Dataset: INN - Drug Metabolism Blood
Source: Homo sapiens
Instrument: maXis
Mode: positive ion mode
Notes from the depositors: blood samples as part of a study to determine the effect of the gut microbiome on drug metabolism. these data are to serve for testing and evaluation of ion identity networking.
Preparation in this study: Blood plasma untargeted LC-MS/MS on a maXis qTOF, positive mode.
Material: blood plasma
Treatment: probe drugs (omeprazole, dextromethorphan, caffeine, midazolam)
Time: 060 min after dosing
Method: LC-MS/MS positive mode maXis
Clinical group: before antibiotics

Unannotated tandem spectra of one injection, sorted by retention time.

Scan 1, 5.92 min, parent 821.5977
strong (>30%): 821.5948
medium (5-30%): 783.2045 775.3477 760.5082 758.5359 757.3515 714.2418 655.1144 645.4567 641.4103 619.5422 549.5021 509.3182 495.9184 486.3558 460.8410 395.3690 387.9059 342.3471 339.2513 313.9229 281.0090 224.1482 185.0778 184.0688 184.0427 132.9896 96.9149

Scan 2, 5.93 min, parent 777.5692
strong (>30%): 777.5675
medium (5-30%): 773.6061 722.4893 721.4843 663.4595 657.4242 619.4950 617.4772 611.4172 597.4813 437.0544 432.3188 184.0722 170.1991
weak (<5%): 689.2704 664.4944 661.2961 622.4329 615.4935 615.2473 613.3500 563.1498 510.3258 445.1228 443.1273 368.9662 294.1841 162.9041

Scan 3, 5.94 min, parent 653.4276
strong (>30%): 393.1913 392.2032 391.1957 373.1821
medium (5-30%): 653.4282 651.4608 651.4116 650.4037 645.2441 589.3832 490.9215 437.3686 418.7073 414.1791 393.1525 389.1727 377.1912 375.1819 374.1892 373.3086 372.1776 371.1776 334.1875 325.1730 275.0790 255.0608 201.0408 119.0880

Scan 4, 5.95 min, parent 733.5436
strong (>30%): 733.5422
medium (5-30%): 184.0759
weak (<5%): 731.5283 731.4470 729.4868 717.5410 713.5907 713.3009 676.2343 617.4762 617.3314 615.4041 606.2719 589.1490 563.1546 502.6816 481.2720 437.4074 407.8868 400.2450 385.2413 337.1676 309.2337 247.1640 185.0760 177.0930 156.9173 136.0626

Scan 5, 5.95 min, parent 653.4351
strong (>30%): 653.4351 393.1993 391.2008 373.1853
medium (5-30%): 651.4668 651.4136 614.4389 609.3896 539.3596 485.0193 452.8274 407.3545 392.1995 389.1882 383.1682 375.1835 371.1764 333.1877 329.1284 309.1150 297.0959 288.0894 281.2483 222.0507 207.0698 173.0117 156.9808 114.1194

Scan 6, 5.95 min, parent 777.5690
strong (>30%): 777.5666
medium (5-30%): 775.7505 775.3248 775.0050 743.3184 722.4729 721.4637 666.3912 646.4313 611.1193 607.2703 597.4873 575.4885 555.3095 547.4238 511.3729 440.7725 411.2157 405.1667 389.3113 370.9819 339.1944 315.1912 239.1677 185.0112 184.0714 146.9835 124.0839

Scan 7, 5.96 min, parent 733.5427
strong (>30%): 733.5396
medium (5-30%): 646.4283 621.4656 568.3269 567.6390 567.4033 346.9851 308.3058 275.8878 263.2537 247.1716 242.8476 194.9718 190.9005 184.0743 178.9621 136.0458
weak (<5%): 694.3654 694.1479 689.3190 659.4268 618.4208 617.4652 595.6895 437.2222 390.8570 371.1936 369.3337

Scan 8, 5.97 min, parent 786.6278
strong (>30%): 184.0742
medium (5-30%): 784.5855 619.4894
weak (<5%): 620.4985 185.0768

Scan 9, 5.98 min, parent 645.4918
strong (>30%): 645.4896
medium (5-30%): 643.4748 642.4799
weak (<5%): 643.5186 643.4080 642.4149 607.3920 594.0260 589.3790 585.3620 571.8062 508.3223 490.3198 485.2177 460.7720 430.3218 407.2539 390.3746 362.2307 357.9020 337.1704 327.2574 318.8481 284.8225 248.0893 242.8444 201.0387 197.9856

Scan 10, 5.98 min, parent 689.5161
strong (>30%): 689.5158
medium (5-30%): 686.4335 646.4282
weak (<5%): 687.5129 668.3626 655.4241 654.4722 644.9138 589.6075 541.1407 534.2587 522.0305 521.4216 456.9145 450.2658 391.2034 389.2097 383.9018 372.9927 367.1361 352.8971 333.1494 272.9850 269.0537 242.8513 233.0703 190.9031 128.1500

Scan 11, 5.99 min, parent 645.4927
strong (>30%): 645.4902
medium (5-30%): 642.4828
weak (<5%): 643.4954 643.4335 642.9246 626.4438 622.0353 608.3853 607.3818 537.2868 529.7858 507.3325 506.6849 502.2968 393.2029 384.0962 362.2306 361.2357 344.7742 329.8451 308.1147 300.9598 214.9043 185.8800 185.0093 169.0120 129.9861 99.0777

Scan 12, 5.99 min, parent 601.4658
strong (>30%): 601.4664
medium (5-30%): 599.4581 598.4529
weak (<5%): 598.4951 580.5228 562.4991 539.2444 524.3324 523.3685 520.3464 456.9702 431.8472 427.1941 389.2974 385.7960 320.2321 319.2259 303.2273 301.2155 298.2373 245.2281 229.0485 196.9911 184.8938 166.1707 111.1091 83.0857 80.9460

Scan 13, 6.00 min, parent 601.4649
strong (>30%): 601.4684
medium (5-30%): 599.4653
weak (<5%): 599.3463 598.4609 543.3766 435.3718 431.2464 417.2571 410.4120 383.9875 329.2488 327.1455 320.2323 319.2227 312.8550 299.2611 290.8275 281.2274 279.2390 274.1082 251.2011 237.2261 216.9202 203.1191 189.1671 133.0869 124.0971 117.0882

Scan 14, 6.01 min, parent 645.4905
strong (>30%): 645.4952
medium (5-30%): 643.5853 643.4902 643.3322 642.4781 607.3792 473.2891 455.3108 367.0753 361.2332 299.1852 284.8150
weak (<5%): 642.9315 619.9578 617.3616 599.5226 579.8030 509.7379 488.6801 480.7435 400.7508 389.2302 324.8011 319.2251 317.9204 306.8112 230.0396 80.9486

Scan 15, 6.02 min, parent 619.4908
strong (>30%): 619.4882 617.4754
medium (5-30%): 616.5723 616.4526 540.0092 339.2519 338.2416 337.2333
weak (<5%): 615.0170 559.5223 541.0112 478.9763 456.9969 448.8342 373.9627 351.9602 351.1769 342.2049 341.2167 320.2360 309.9567 269.8969 268.2730 254.1099 227.9220 212.0097 193.1950 140.0910

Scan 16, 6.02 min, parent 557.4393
strong (>30%): 557.4412
weak (<5%): 555.4266 533.1721 519.3505 487.2815 469.3739 444.4026 437.1518 407.3146 391.2003 362.2819 342.7776 305.2571 299.1293 286.0529 285.2769 283.2566 279.8307 273.1808 272.0691 250.2672 244.9580 233.0423 230.2280 226.9436 180.8703 133.9772 80.9473

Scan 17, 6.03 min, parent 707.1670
strong (>30%): 707.1702
medium (5-30%): 371.1032 223.0633
weak (<5%): 705.5231 703.5481 665.4437 591.4135 505.0990 448.1169 446.1204 397.2351 373.1414 373.1039 372.1057 369.7960 363.1187 359.0096 357.0748 343.9735 300.0680 299.0905 298.0830 296.9729 284.8081 281.0479 226.0453 215.1029 80.9467

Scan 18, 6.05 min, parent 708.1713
strong (>30%): 708.1675
medium (5-30%): 706.4746 706.1334 705.5420 705.3019 705.0814 696.5502 673.4246 666.4507 646.4601 643.9962 500.6598 473.1506 466.1359 452.7233 431.0969 429.3004 362.0273 361.7572 355.0592 302.0551 285.1458 284.8095 282.2747 267.0035 256.8191 205.0518 180.0614

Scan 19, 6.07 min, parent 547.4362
strong (>30%): 547.4354 545.4742 545.4124 544.4062 533.4608 532.4976 529.4431 509.3092 489.4261 488.3763 487.4480 487.3354 487.2299 464.6932 406.7446 405.3679 405.2883 391.3408 379.3103 296.2765 242.8422 225.0715 208.9132 202.9012 190.9018 173.0122 156.9500 124.0915

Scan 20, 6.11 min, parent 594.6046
strong (>30%): 591.4666 327.3402 310.3102 309.3354
medium (5-30%): 592.4597 592.4199 590.4047 577.3572 557.4094 537.4897 529.3572 507.1934 461.6588 435.2631 339.2474 328.3365 312.3176 311.3047 299.2493 282.2849 281.2458 280.2402 277.2214 275.2017 271.1117 269.8956 168.0657 80.9467

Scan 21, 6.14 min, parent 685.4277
strong (>30%): 683.6959 683.5004 682.3398 678.8073 671.9968 668.5076 638.1732 623.2253 620.5331 521.7829 515.4529 500.2932 496.2734 402.7607 400.7554 400.7299 393.1914 391.7622 386.2593 367.1459 322.7523 284.8190 248.8600 232.0680 206.0927 199.1311 153.0272 80.9478

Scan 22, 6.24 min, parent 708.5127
strong (>30%): 708.5060 664.4597 663.4553 551.3267
medium (5-30%): 705.4871 682.0020 663.3285 618.7585 615.3790 608.3889 607.3928 575.7438 552.3317 533.2590 532.7748 496.2725 495.2671 439.1980 422.2585 383.1373 342.7967 340.8480 286.8575 281.1422 242.8569 202.9048 184.8906 80.9378

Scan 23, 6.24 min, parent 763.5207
strong (>30%): 760.5845 184.0743 101.0689
medium (5-30%): 761.5878 759.5617 658.7291 619.5269 532.6163 190.9032 185.0774
weak (<5%): 761.5063 700.5457 607.3988 593.0255 540.4169 528.6616 480.2455 454.7287 360.7839 258.8137 256.8978 255.0806 243.0945 186.0800 186.0438 185.0522 164.9259 104.0716

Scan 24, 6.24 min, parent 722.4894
strong (>30%): 685.4355
medium (5-30%): 686.4419 664.4512 663.4557 607.3924 551.3244 496.2751
weak (<5%): 703.4402 683.8015 608.4014 495.2658 430.9708 383.1420

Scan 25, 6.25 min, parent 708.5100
strong (>30%): 708.5173 664.4611 663.4506 607.3925 551.3329
medium (5-30%): 687.4735 685.0962 670.0665 665.4603 663.7958 647.5161 645.7130 608.4045 608.2644 607.3052 495.2600 479.7459 474.9211 443.8453 439.2027 411.2613 383.1397 376.3267 372.9301 212.1371 208.8928 125.0039 80.9468

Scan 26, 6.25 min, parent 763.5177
strong (>30%): 184.0744 101.0704
medium (5-30%): 761.5765 760.5782 759.5729 645.0941 591.8163 238.1208 225.8769 185.0761
weak (<5%): 761.0573 760.6606 760.2190 748.9719 710.2622 597.4734 544.8608 506.7989 499.3721 452.7383 429.1374 420.9842 385.9071 335.2194 284.8162 235.9568 203.9356 178.9033

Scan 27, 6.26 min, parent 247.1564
strong (>30%): 124.0867
medium (5-30%): 206.1240 165.1146 149.1364 148.0881 90.9806
weak (<5%): 124.0204 123.8590 80.9467

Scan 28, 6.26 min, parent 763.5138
strong (>30%): 760.5797 184.0730 101.0704
medium (5-30%): 761.5856 759.5686 728.9934 717.5778 647.5412 645.5304 597.4345 592.2322 498.0536 385.7460 376.1909 300.0714 284.8756 185.0770 103.1279
weak (<5%): 722.7399 696.3763 609.2667 601.4711 477.3656 446.6971 354.8435 298.8729 146.9796 144.9993

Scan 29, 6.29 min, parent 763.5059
strong (>30%): 760.5817 184.0738 101.0705
medium (5-30%): 761.5907 761.5402 759.5633 707.4542 582.4504 551.3283 548.7070 403.7238 321.2484 313.8150 284.8182 234.7619 223.1018 221.0875 190.9022 185.0801 124.9840 102.0660 98.0696
weak (<5%): 698.6240 647.5688 361.8632 353.2689 256.8215 186.0736

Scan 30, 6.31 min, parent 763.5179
strong (>30%): 761.5829 760.5838 184.0744 101.0696
medium (5-30%): 761.5010 759.5754 721.3551 679.6019 647.5541 620.5173 595.4628 594.4775 594.4093 553.8142 510.1674 455.8057 454.7093 442.9733 256.8204 185.0772 168.0570 102.0664 82.9427 80.9494
weak (<5%): 647.1837 600.4601 580.6368 425.9913

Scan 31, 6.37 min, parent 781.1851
strong (>30%): 781.1924 184.0736
medium (5-30%): 777.2462 721.4679 575.5231 373.1030 372.1113 280.8932 224.0608 185.0740 80.9464
weak (<5%): 777.4668 736.0551 644.4366 633.4758 615.4794 599.4708 573.3704 546.6410 544.7615 505.1039 448.8794 447.3429 446.1159 410.7573 376.9881 343.7767 322.8708

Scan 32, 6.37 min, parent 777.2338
strong (>30%): 371.1053 357.0679 355.0673 297.0816 281.0511
medium (5-30%): 773.4194 639.2283 607.5647 575.3522 504.1133 503.1120 448.1217 445.1255 382.0746 373.0462 368.8776 343.0664 324.8368 291.1150 286.9747 267.9948 267.0005 251.8899 232.9795 225.0652 208.8985 184.0738 115.0858

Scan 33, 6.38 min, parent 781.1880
strong (>30%): 781.1896 184.0728
weak (<5%): 724.4958 721.4651 598.5009 505.1190 504.1053 449.1161 447.1346 446.1150 432.0865 431.0851 429.0997 372.1010 371.1056 359.0305 358.0703 356.0699 302.8183 300.0779 286.0188 284.8174 282.0506 281.0576 198.8606 158.9651 149.0453 146.9791

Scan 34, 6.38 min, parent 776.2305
strong (>30%): 445.1227 429.0820 373.1034 372.1117 371.1080 359.0365 356.0729 355.0688 341.0118 299.0623 285.0130 281.0493 266.9996 223.0642 184.0771
medium (5-30%): 578.8386 553.4073 470.6901 463.4568 447.1971 368.7453 360.0125 342.0233 297.0493 282.8817 272.7769 255.9382 175.0973

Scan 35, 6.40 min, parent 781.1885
strong (>30%): 781.1851 184.0741
medium (5-30%): 721.4831 597.4881 505.1032 465.2714 446.1316 373.0972 371.1086 356.0763 355.0705 299.0627 280.9275
weak (<5%): 722.5075 599.5105 531.4302 506.1111 448.7888 431.0856 382.7716 361.2682 357.0654 285.0108 284.9820 207.0310 184.8909 126.9760 118.0853

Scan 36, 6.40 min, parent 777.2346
strong (>30%): 721.4863 445.1173 374.0786 371.1048 359.0319 356.0695 355.0677 299.0609
medium (5-30%): 773.5656 723.5349 600.6884 599.5009 503.1018 416.0273 390.1086 373.1046 372.1043 339.8277 322.9719 298.0837 287.6968 285.0054 266.9953 258.1579 150.0448 149.0478 142.9485 107.0592

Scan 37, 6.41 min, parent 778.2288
strong (>30%): 577.5499 445.1028 371.0996 355.0656 184.0735 167.0607 90.9797
medium (5-30%): 776.4982 768.2404 723.5021 698.9653 611.0205 607.6669 495.8207 424.3224 401.7639 381.3072 381.1448 372.1005 361.3666 360.0307 344.1360 307.2988 293.6944 285.2225 283.0496 229.0887 226.0419

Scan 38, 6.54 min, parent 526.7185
strong (>30%): 190.8996
medium (5-30%): 523.6072 509.4030 487.4500 470.6689 446.7332 444.7230 441.2506 420.8789 408.8492 368.8985 367.1531 354.8071 352.9754 303.3117 291.0576 285.8088 282.8341 269.8619 228.8838 217.0748 188.9111 187.9952 180.8932 179.9649 175.0372 146.9387 80.9473

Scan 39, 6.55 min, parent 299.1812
strong (>30%): 299.1835
medium (5-30%): 297.2377 274.9654 222.0740 97.1005 90.9761 82.9471

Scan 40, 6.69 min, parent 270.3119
strong (>30%): 252.1350 197.0742 186.2214

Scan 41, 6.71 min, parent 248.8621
strong (>30%): 124.0859
medium (5-30%): 247.1658 221.9195 165.1109 148.0884 125.0925 124.0543 123.8882 85.0118 82.9418 80.9463
weak (<5%): 230.1404

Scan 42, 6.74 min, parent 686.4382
strong (>30%): 686.4427
medium (5-30%): 683.9742 683.4540 683.3226 675.7808 668.7488 636.9854 603.9703 595.5939 581.0737 526.8278 514.7119 441.3287 435.8458 393.1913 374.8036 373.2269 373.1432 365.2749 352.8254 350.9784 299.0840 258.8201 227.0867 198.8653 178.0041 171.0817
weak (<5%): 353.8111

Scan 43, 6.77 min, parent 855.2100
strong (>30%): 855.2046
medium (5-30%): 853.5258 853.2681 817.2554 817.2108 685.8331 520.2710 518.6718 462.8484 447.1182 446.1187 430.1012 429.1479 402.7279 391.9517 391.8027 371.1015 361.0266 358.8102 357.0868 356.0725 355.0650 342.0425 329.8639 296.8670 282.8373 239.0968 86.0959

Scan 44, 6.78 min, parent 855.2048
strong (>30%): 855.2068
medium (5-30%): 787.8058 663.9866 447.1046 429.0908 426.0654 373.1229 372.0986 371.0999 358.0693 357.0769 348.7582 332.8269 313.1234 298.0811 287.0067 285.8425 224.0671 218.9312 200.8657
weak (<5%): 446.1248 431.1027 356.0726 295.1101 285.0101 235.0416 216.9223 207.0364

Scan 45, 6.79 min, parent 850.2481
strong (>30%): 445.1289 371.1027 356.0724 355.0728 223.0660
medium (5-30%): 791.6030 648.5762 577.1163 505.1039 445.3328 444.9240 436.9041 429.0915 416.0422 392.7262 372.1010 357.0683 349.8587 341.0166 300.0646 297.0800 286.8423 282.0468 281.0536 279.8872 275.0701 190.9017 147.0639

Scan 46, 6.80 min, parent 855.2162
strong (>30%): 855.2073 371.1123
medium (5-30%): 673.4946 557.9298 530.9184 525.0990 476.7952 452.8961 450.1667 445.1221 400.7687 400.7284 384.7294 372.1016 355.0656 321.0808 299.0659 295.1066 280.8980 271.0003 226.1653 223.0582 223.0303 200.9953 197.9263 196.8701 149.0442 140.0705

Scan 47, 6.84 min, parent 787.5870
strong (>30%): 184.0721
medium (5-30%): 785.6638 578.9105 494.8128 452.7604 449.9046 448.9511 402.7241 345.1500 328.1923 258.8875 216.9247 196.8643 185.0742 166.0614 138.9091 132.9899 124.0867
weak (<5%): 677.1279 668.9768 435.8415 400.7401 390.8619 288.8561 282.8231 200.9458 188.9080 158.9622

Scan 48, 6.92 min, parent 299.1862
strong (>30%): 299.1830
medium (5-30%): 265.9132 252.8660 90.9763
weak (<5%): 258.9566 184.8979

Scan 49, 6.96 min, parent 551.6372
strong (>30%): 551.6343
medium (5-30%): 550.0504 549.2535 485.2985 466.8126 437.4140 387.8494 383.8468 382.7320 347.1384 321.0538 312.9470 299.3524 299.1126 298.3365 294.9380 245.9481 242.8501 238.0206 218.9145 193.0487 190.9261 190.9001 158.9567 151.0444 135.0029 115.9650 82.9254

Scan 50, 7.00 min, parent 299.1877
strong (>30%): 281.0421 280.2309 203.9008 162.0494 90.9777

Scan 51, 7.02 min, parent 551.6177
strong (>30%): 549.6254 548.4877 419.3524 417.7159 368.8042 358.8926 344.2223 340.8292 338.8905 331.0215 307.8165 299.3517 298.3483 296.7767 264.7437 247.0898 228.8701 226.9511 218.9176 216.9296 208.8666 206.8928 190.9035 165.9267 135.0010 132.9882 96.9206 80.9451
